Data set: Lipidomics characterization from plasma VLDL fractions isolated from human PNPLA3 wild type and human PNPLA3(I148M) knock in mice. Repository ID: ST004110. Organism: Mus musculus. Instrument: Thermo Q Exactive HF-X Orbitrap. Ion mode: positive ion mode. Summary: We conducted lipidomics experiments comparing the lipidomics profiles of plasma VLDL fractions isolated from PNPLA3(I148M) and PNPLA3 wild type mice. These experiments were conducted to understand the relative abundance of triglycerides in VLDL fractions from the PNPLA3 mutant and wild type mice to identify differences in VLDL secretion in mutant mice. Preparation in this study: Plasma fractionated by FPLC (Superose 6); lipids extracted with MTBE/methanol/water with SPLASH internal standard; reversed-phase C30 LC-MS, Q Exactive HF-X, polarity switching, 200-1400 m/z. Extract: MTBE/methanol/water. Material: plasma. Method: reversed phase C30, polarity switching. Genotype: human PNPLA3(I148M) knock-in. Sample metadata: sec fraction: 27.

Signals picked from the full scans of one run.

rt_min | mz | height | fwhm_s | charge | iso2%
14.92 | 766.5362 | 3.5e5 | 6 | - | -
14.92 | 749.5888 | 2.5e5 | 11 | - | -
14.93 | 822.6361 | 9.9e5 | 20 | 1 | -
14.93 | 752.5602 | 2.9e5 | 9 | 1 | -
14.93 | 269.1606 | 1.8e5 | 14 | - | -
14.95 | 719.6514 | 1.7e5 | 16 | - | -
14.96 | 748.5863 | 5.6e5 | 12 | - | -
15.02 | 718.5754 | 7.4e5 | 13 | 1 | -
15.02 | 745.6224 | 3.8e5 | 12 | 1 | -
15.02 | 862.6324 | 3.7e5 | 13 | 1 | -
15.02 | 802.5757 | 3.7e5 | 11 | 1 | -
15.02 | 221.1760 | 1.8e5 | 18 | - | -
15.04 | 744.5912 | 9.6e5 | 13 | - | -
15.04 | 846.6380 | 2.9e5 | 13 | 1 | -
15.05 | 812.5277 | 3.4e5 | 11 | - | -
15.05 | 812.5456 | 3.1e5 | 9 | - | -
15.05 | 204.1595 | 1.5e5 | 24 | - | -
15.07 | 339.1775 | 2.1e5 | 340 | - | -
15.07 | 203.4066 | 1.9e5 | 10 | - | -
15.07 | 1069.9442 | 1.6e5 | 8 | - | -
15.07 | 269.1607 | 1.6e5 | 52 | - | -
15.08 | 203.1498 | 5.5e5 | 13 | - | -
15.08 | 203.1558 | 3.7e5 | 11 | - | -
15.08 | 203.4005 | 2.5e5 | 11 | - | -
15.08 | 267.1570 | 1.6e5 | 28 | - | -
15.09 | 745.5930 | 3.9e5 | 14 | - | -
15.09 | 716.5529 | 1.6e5 | 46 | - | -
15.11 | 797.6582 | 5.6e5 | 10 | 1 | -
15.11 | 274.2740 | 5.3e5 | 218 | 1 | -
15.11 | 759.6732 | 3.8e5 | 16 | - | -
15.11 | 743.6780 | 2.2e5 | 28 | - | -
15.11 | 202.1438 | 1.6e5 | 8 | - | -
15.11 | 227.1005 | 1.6e5 | 60 | - | -
15.12 | 798.5418 | 4.2e5 | 8 | 1 | -
15.14 | 469.3934 | 2.2e5 | 287 | - | -
15.17 | 257.1723 | 1.6e5 | 63 | - | -
15.20 | 496.3851 | 1.7e5 | 9 | - | -
15.21 | 660.5578 | 3.4e5 | 6 | - | -
15.24 | 768.5893 | 2.0e5 | 17 | - | -
15.24 | 366.1395 | 1.7e5 | 31 | - | -
15.24 | 210.1603 | 1.7e5 | 53 | - | -
15.24 | 764.6166 | 1.6e5 | 7 | - | -
15.24 | 226.1299 | 1.6e5 | 62 | - | -
15.26 | 790.6151 | 6.2e5 | 13 | 1 | -
15.28 | 638.5515 | 2.1e5 | 5 | - | -
15.28 | 804.5922 | 2.0e5 | 7 | - | -
15.28 | 749.6170 | 1.5e5 | 10 | - | -
15.30 | 268.1762 | 1.9e5 | 69 | - | -
15.34 | 770.5701 | 4.5e5 | 7 | 1 | -
15.36 | 703.5429 | 2.2e5 | 26 | - | -
15.36 | 245.1721 | 1.8e5 | 39 | - | -
15.36 | 1001.9063 | 1.6e5 | 5 | - | -
15.38 | 369.2978 | 1.7e5 | 41 | - | -
15.39 | 800.5573 | 4.7e5 | 7 | 1 | -
15.40 | 311.1827 | 2.0e5 | 70 | - | -
15.44 | 862.6328 | 1.5e5 | 9 | - | -
15.48 | 338.1080 | 1.8e5 | 139 | - | -
15.48 | 1033.8894 | 1.6e5 | 5 | - | -
15.51 | 770.6064 | 3.8e5 | 12 | 1 | -
15.53 | 257.1607 | 1.6e5 | 66 | - | -
15.54 | 774.5415 | 2.4e5 | 7 | 1 | -
15.54 | 313.1619 | 1.6e5 | 56 | - | -
15.56 | 822.5992 | 2.4e5 | 10 | - | -
15.56 | 659.6049 | 1.7e5 | 58 | - | -
15.56 | 744.6735 | 1.6e5 | 20 | - | -
15.58 | 211.1169 | 8.9e5 | 226 | - | -
15.58 | 610.5414 | 1.7e5 | 5 | - | -
15.60 | 848.6553 | 2.1e5 | 13 | - | -
15.62 | 636.5573 | 4.8e5 | 6 | 1 | -
15.62 | 385.2927 | 1.8e5 | 111 | - | -
15.62 | 257.1360 | 1.6e5 | 49 | - | -
15.62 | 211.1806 | 1.5e5 | 63 | - | -
15.66 | 231.1202 | 1.5e5 | 40 | - | -
15.67 | 365.1359 | 5.4e5 | 331 | - | -
15.67 | 799.6375 | 1.7e5 | 18 | - | -
15.69 | 1033.8895 | 2.8e5 | 16 | 1 | -
15.69 | 249.1708 | 1.7e5 | 62 | - | -
15.70 | 807.6360 | 2.7e5 | 10 | 1 | -
15.70 | 310.3103 | 1.8e5 | 5 | - | -
15.70 | 457.2775 | 1.8e5 | 53 | - | -
15.70 | 732.5483 | 1.7e5 | 68 | - | -
15.70 | 293.2087 | 1.5e5 | 7 | - | -
15.72 | 614.5512 | 8.2e5 | 6 | 1 | -
15.72 | 636.5328 | 8.1e5 | 6 | 1 | -
15.72 | 766.6123 | 3.5e5 | 15 | - | -
15.72 | 1011.9072 | 2.5e5 | 13 | 1 | 72
15.78 | 856.6439 | 1.9e5 | 10 | - | -
15.80 | 784.5848 | 3.9e5 | 15 | 1 | -
15.80 | 637.6250 | 1.6e5 | 94 | - | -
15.80 | 766.7180 | 1.5e5 | 14 | - | -
15.81 | 664.5839 | 3.1e5 | 11 | - | -
15.81 | 776.5556 | 2.6e5 | 6 | 1 | -
15.83 | 744.6770 | 1.6e5 | 11 | - | -
15.84 | 658.6254 | 6.3e5 | 11 | 1 | -
15.84 | 641.5987 | 4.1e5 | 8 | 1 | -
15.84 | 230.2479 | 2.4e5 | 112 | - | -
15.84 | 1003.8410 | 2.0e5 | 14 | - | -
15.84 | 679.6354 | 1.6e5 | 35 | - | -
15.86 | 663.5807 | 7.7e5 | 11 | - | -
15.86 | 774.6315 | 2.9e5 | 15 | - | -
15.86 | 409.2551 | 1.9e5 | 76 | - | -
15.86 | 224.8170 | 1.8e5 | 8 | - | -
15.86 | 739.7038 | 1.7e5 | 15 | - | -
15.86 | 309.2279 | 1.6e5 | 69 | - | -
15.87 | 1027.9136 | 3.1e5 | 15 | 1 | -
15.87 | 1068.9423 | 2.2e5 | 15 | - | -
15.89 | 729.6618 | 6.7e5 | 16 | 1 | -
15.89 | 780.5916 | 5.8e5 | 7 | 1 | -
15.89 | 864.6464 | 4.3e5 | 22 | 1 | -
15.89 | 621.6298 | 2.2e5 | 9 | - | -
15.89 | 789.5344 | 2.1e5 | 5 | - | -
15.89 | 726.6925 | 1.7e5 | 13 | - | -
15.90 | 709.6135 | 6.1e5 | 56 | - | -
15.90 | 759.6737 | 4.2e5 | 18 | - | -
15.90 | 751.6335 | 2.4e5 | 17 | 1 | -
15.90 | 202.9127 | 2.1e5 | 9 | - | -
15.90 | 313.1619 | 1.8e5 | 8 | - | -
15.90 | 717.6142 | 1.8e5 | 19 | - | -
15.90 | 706.5945 | 1.6e5 | 8 | - | -
15.90 | 765.7204 | 1.6e5 | 10 | - | -
15.91 | 833.6512 | 7.4e5 | 10 | 1 | -
15.91 | 726.6114 | 2.9e5 | 17 | - | -
15.91 | 221.1760 | 2.1e5 | 86 | - | -
15.91 | 1041.9293 | 2.0e5 | 15 | - | -
15.91 | 420.3319 | 1.8e5 | 71 | - | -
15.91 | 265.0035 | 1.7e5 | 192 | - | -
15.93 | 745.6569 | 9.4e5 | 16 | 1 | -
15.93 | 826.6326 | 7.2e5 | 12 | 1 | 19
15.93 | 875.7568 | 2.2e5 | 18 | - | -
15.93 | 223.0700 | 2.2e5 | 33 | - | -
15.93 | 761.6823 | 2.0e5 | 18 | - | -
15.93 | 632.5830 | 1.6e5 | 4 | - | -
15.93 | 393.3335 | 1.6e5 | 24 | - | -
15.95 | 786.6907 | 3.6e5 | 13 | - | -
15.95 | 743.6775 | 2.5e5 | 19 | - | -
15.95 | 740.5774 | 2.4e5 | 21 | - | -
15.95 | 785.6897 | 2.0e5 | 14 | - | -
15.95 | 790.5888 | 1.8e5 | 5 | - | -
15.95 | 297.2035 | 1.6e5 | 136 | - | -
15.95 | 1043.9371 | 1.6e5 | 7 | - | -
15.95 | 283.1875 | 1.6e5 | 65 | - | -
15.96 | 337.1045 | 8.0e5 | 333 | - | -
15.96 | 725.6881 | 3.0e5 | 17 | - | -
15.96 | 346.3332 | 3.0e5 | 6 | - | -
15.96 | 748.5240 | 2.0e5 | 23 | - | -
15.96 | 384.3474 | 1.8e5 | 136 | - | -
15.96 | 815.7179 | 1.7e5 | 4 | - | -
15.97 | 570.5477 | 3.2e5 | 6 | - | -
15.97 | 299.2581 | 3.1e5 | 6 | - | -
15.97 | 747.5235 | 2.5e5 | 18 | - | -
15.97 | 782.6524 | 2.3e5 | 6 | - | -
15.97 | 859.7619 | 2.1e5 | 14 | - | -
15.99 | 705.5913 | 2.7e5 | 334 | - | -
15.99 | 550.5393 | 1.8e5 | 21 | - | -
16.00 | 612.5320 | 5.4e5 | 6 | 1 | -
16.02 | 590.5513 | 6.1e5 | 7 | - | -
16.04 | 262.1132 | 1.6e5 | 170 | - | -
16.05 | 214.0499 | 1.9e5 | 284 | - | -
16.06 | 207.0854 | 1.7e5 | 58 | - | -
16.09 | 226.1743 | 5.6e5 | 335 | - | -
16.09 | 746.5674 | 4.7e5 | 13 | 1 | -
16.11 | 756.6356 | 2.4e5 | 7 | - | -
16.14 | 549.5364 | 3.3e5 | 117 | - | -
16.17 | 808.6709 | 2.4e5 | 6 | - | -
16.17 | 859.2527 | 2.1e5 | 5 | 1 | 92
16.17 | 535.5025 | 2.0e5 | 165 | - | -
16.20 | 807.6364 | 2.1e5 | 12 | - | -
16.20 | 792.5919 | 2.0e5 | 4 | - | -
16.20 | 497.4247 | 1.6e5 | 63 | - | -
16.20 | 668.6186 | 1.5e5 | 9 | - | -
16.21 | 565.5674 | 7.1e5 | 9 | 1 | -
16.21 | 587.5494 | 6.0e5 | 9 | 1 | -
16.21 | 288.9220 | 1.9e5 | 98 | - | -
16.24 | 822.6383 | 1.7e5 | 18 | - | -
16.27 | 289.1621 | 1.9e5 | 133 | - | -
16.27 | 333.2398 | 1.6e5 | 52 | - | -
16.29 | 457.2774 | 1.8e5 | 60 | - | -
16.29 | 408.3323 | 1.6e5 | 40 | - | -
16.30 | 872.6541 | 1.7e5 | 11 | - | -
16.33 | 836.6154 | 1.8e5 | 14 | - | -
16.35 | 816.6395 | 6.9e5 | 12 | - | -
16.36 | 756.5909 | 2.2e5 | 7 | - | -
16.36 | 831.6957 | 2.0e5 | 11 | - | -
16.41 | 425.2874 | 1.8e5 | 129 | - | -
16.41 | 356.2853 | 1.7e5 | 76 | - | -
16.41 | 821.6519 | 1.6e5 | 5 | - | -
16.42 | 846.6382 | 6.0e5 | 13 | 1 | -
16.42 | 243.1564 | 2.3e5 | 388 | - | -
16.47 | 830.6067 | 4.4e5 | 6 | 1 | -
16.47 | 506.4725 | 3.3e5 | 14 | 1 | -
16.47 | 269.1607 | 1.8e5 | 64 | - | -
16.48 | 780.5908 | 3.1e5 | 9 | 1 | -
16.48 | 231.1351 | 1.6e5 | 56 | - | -
16.51 | 588.5568 | 3.0e5 | 11 | - | -
16.53 | 874.6693 | 2.8e5 | 13 | 1 | -
16.53 | 257.1723 | 2.0e5 | 234 | - | -
16.54 | 768.5909 | 1.6e5 | 5 | - | -
16.59 | 776.6165 | 1.9e5 | 10 | - | -
16.61 | 505.5096 | 4.3e5 | 159 | - | -
16.62 | 231.1201 | 1.8e5 | 64 | - | -
